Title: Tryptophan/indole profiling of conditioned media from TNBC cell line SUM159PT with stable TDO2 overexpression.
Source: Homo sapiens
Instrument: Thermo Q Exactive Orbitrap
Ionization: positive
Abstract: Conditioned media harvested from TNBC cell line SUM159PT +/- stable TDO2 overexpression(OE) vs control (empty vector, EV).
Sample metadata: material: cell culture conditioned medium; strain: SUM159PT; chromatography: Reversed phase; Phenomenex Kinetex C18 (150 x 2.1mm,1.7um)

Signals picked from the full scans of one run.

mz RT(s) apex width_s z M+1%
132.003 36 7.4e5 3 - -
104.107 37 1.4e7 1 - -
351.057 37 1.2e7 2 1 10
219.083 37 8.0e6 3 1 7
419.044 37 6.6e6 2 1 12
420.884 37 4.2e6 2 - -
487.031 37 3.3e6 2 1 14
488.872 37 2.8e6 1 - -
555.019 37 2.3e6 2 1 13
556.859 37 2.1e6 1 - -
624.846 37 1.7e6 1 - -
692.834 37 1.3e6 1 - -
178.059 37 9.4e5 4 - -
232.917 37 8.6e5 2 - -
261.087 37 1.1e8 3 1 8
283.069 37 4.5e7 3 1 8
352.897 37 4.7e6 1 - -
284.910 37 2.2e6 1 - -
232.896 37 1.9e6 2 - -
302.114 37 1.5e6 3 - -
477.003 37 1.4e6 2 - -
354.894 37 1.4e6 1 - -
478.843 37 1.3e6 1 - -
544.990 37 1.1e6 1 - -
422.881 37 1.0e6 1 - -
612.978 37 7.9e5 1 - -
134.019 37 7.6e5 2 - -
611.137 37 7.4e5 1 - -
234.894 37 7.0e5 2 - -
286.907 37 6.7e5 2 - -
216.923 37 2.3e7 2 1 2
197.101 37 1.5e7 3 1 6
299.043 37 3.8e6 2 1 7
225.034 37 2.7e6 2 - -
342.868 37 2.3e6 1 - -
409.015 37 2.2e6 2 - -
148.935 37 2.1e6 2 - -
274.881 37 2.0e6 2 - -
191.040 37 2.0e6 4 - -
410.856 37 1.8e6 1 - -
280.092 37 1.7e6 2 - -
543.150 37 1.5e6 2 1 19
400.827 37 1.3e6 1 - -
276.878 37 1.3e6 2 - -
344.865 37 1.3e6 1 - -
412.852 37 1.1e6 1 - -
179.090 37 1.1e6 3 - -
271.039 37 1.0e6 2 - -
466.974 37 9.6e5 2 - -
457.181 37 9.6e5 2 - -
468.814 37 7.8e5 1 - -
411.012 37 7.7e5 1 - -
534.961 37 7.2e5 1 - -
80.948 38 2.3e7 2 - -
206.894 38 5.0e6 1 - -
140.068 38 4.5e6 1 - -
208.891 38 3.2e6 1 - -
219.026 38 2.3e6 2 - -
264.852 38 1.9e6 2 - -
266.849 38 1.7e6 2 - -
96.922 38 1.6e6 2 - -
332.839 38 1.1e6 1 - -
402.824 38 1.1e6 1 - -
334.836 38 1.1e6 1 - -
392.795 38 9.5e5 1 - -
328.998 38 6.3e5 2 - -
203.052 38 4.3e7 3 1 6
82.945 38 8.2e6 3 - -
341.028 38 4.7e6 2 1 7
164.930 38 3.9e6 5 - -
205.068 38 3.0e6 3 1 6
324.808 38 9.6e5 1 - -
65.061 38 8.1e5 5 - -
322.811 38 8.0e5 1 - -
136.048 38 6.4e5 2 - -
382.766 38 6.3e5 1 - -
239.106 38 1.0e8 2 1 8
104.107 38 9.7e7 1 1 0
175.119 38 7.4e7 5 1 6
90.055 38 7.1e6 2 1 3
365.105 38 6.9e6 5 1 16
147.076 38 5.5e6 3 1 6
256.820 38 5.4e6 2 - -
277.061 38 5.3e6 3 1 7
477.204 38 4.7e6 2 1 18
130.050 38 4.5e6 3 - -
254.823 38 4.1e6 2 - -
138.906 38 4.0e6 2 - -
148.060 38 3.4e6 4 - -
198.862 38 3.3e6 2 - -
196.865 38 3.2e6 2 - -
398.986 38 3.1e6 2 1 9
377.005 38 3.0e6 2 1 8
383.115 38 2.9e6 3 1 13
499.186 38 2.7e6 2 1 22
140.903 38 2.5e6 2 - -
258.817 38 2.5e6 2 - -
169.058 38 2.4e6 4 1 6
244.079 38 2.0e6 4 1 7
314.779 38 2.0e6 2 - -
372.737 38 1.6e6 2 - -
456.945 38 1.6e6 2 1 10
413.217 38 1.4e6 2 - -
521.168 38 1.4e6 2 1 21
312.782 38 1.2e6 2 - -
316.776 38 1.2e6 2 - -
120.065 38 1.2e6 3 - -
374.734 38 1.1e6 2 - -
441.151 38 1.1e6 2 - -
434.963 38 1.0e6 1 - -
436.960 38 1.0e6 2 - -
176.116 38 9.0e5 4 - -
552.877 38 8.8e5 1 - -
370.741 38 8.6e5 2 - -
430.696 38 8.5e5 1 - -
463.132 38 8.4e5 3 - -
574.859 38 8.3e5 2 - -
200.859 38 7.8e5 2 - -
222.888 38 7.6e5 3 - -
432.693 38 7.2e5 2 - -
494.919 38 7.0e5 2 - -
516.900 38 6.7e5 2 - -
134.117 38 6.5e5 3 - -
83.060 39 5.4e6 2 - -
105.110 39 4.9e6 3 1 2
318.969 39 2.1e6 3 - -
320.966 39 1.2e6 3 - -
376.928 39 1.1e6 2 - -
378.925 39 9.8e5 3 - -
265.111 39 8.2e5 2 - -
494.842 39 7.4e5 2 - -
98.984 39 6.1e6 1 - -
261.011 39 1.6e6 4 - -
354.169 39 8.3e5 6 1 12
192.024 39 7.3e5 4 - -
137.071 40 8.0e5 4 1 7
162.112 40 1.3e6 3 1 8
148.114 40 1.3e6 3 1 5
423.063 40 7.3e5 4 1 19
114.066 40 2.2e6 4 1 5
323.011 40 1.4e6 3 1 8
118.086 41 8.9e6 5 1 5
142.948 41 2.5e6 8 - -
140.011 41 1.3e6 4 - -
98.984 41 1.2e7 4 - -
132.077 41 3.5e6 4 1 4
70.065 41 1.5e6 5 1 4
116.070 41 3.0e7 5 1 0
83.060 41 7.1e6 3 - -
117.074 41 1.7e6 4 1 7
203.150 41 9.3e5 3 1 9
146.118 42 9.3e5 2 1 6
317.056 42 2.3e6 4 1 10
83.060 42 6.7e6 1 - -
83.060 43 5.9e6 5 - -
80.948 43 2.7e6 5 - -
144.102 44 6.3e5 3 1 5
83.060 48 4.2e6 2 - -
170.096 48 6.7e5 11 - -
139.982 48 6.9e5 7 - -
99.531 48 6.5e5 6 - -
192.032 49 3.7e6 2 1 5
98.512 49 1.6e6 7 - -
90.526 49 1.6e6 10 - -
102.034 49 1.6e6 6 - -
110.020 49 1.4e6 6 - -
146.027 49 1.0e6 2 - -
94.045 49 6.3e5 6 - -
229.118 50 4.2e6 2 1 10
136.062 52 1.4e6 1 - -
167.092 52 7.1e5 1 - -
160.133 52 6.7e5 1 - -
189.073 52 3.0e6 1 1 6
146.027 52 1.6e6 2 - -
146.117 52 1.5e6 1 - -
118.086 53 6.7e7 1 1 6
72.081 53 1.7e7 1 1 4
173.092 53 3.0e6 1 1 6
203.102 53 9.5e5 2 - -
130.050 53 2.2e8 1 1 6
102.128 53 5.1e7 1 1 6
192.159 53 3.5e7 2 1 9
84.044 53 1.3e7 1 1 4
153.041 53 1.2e7 1 1 5
259.092 53 1.1e7 1 1 10
297.108 53 9.6e6 1 1 13
137.046 53 9.4e6 1 1 4
139.050 53 8.1e6 2 1 6
204.123 53 6.9e6 1 1 8
169.035 53 6.2e6 1 1 5
231.097 53 6.1e6 2 1 8
189.123 53 4.8e6 2 1 7
150.058 53 3.9e6 1 - -
148.043 53 3.6e6 1 - -
215.016 53 3.3e6 2 1 6
280.138 53 2.8e6 1 1 11
219.134 53 2.3e6 1 1 11
210.061 53 2.3e6 1 - -
158.117 53 2.3e6 2 1 8
187.107 53 2.2e6 1 - -
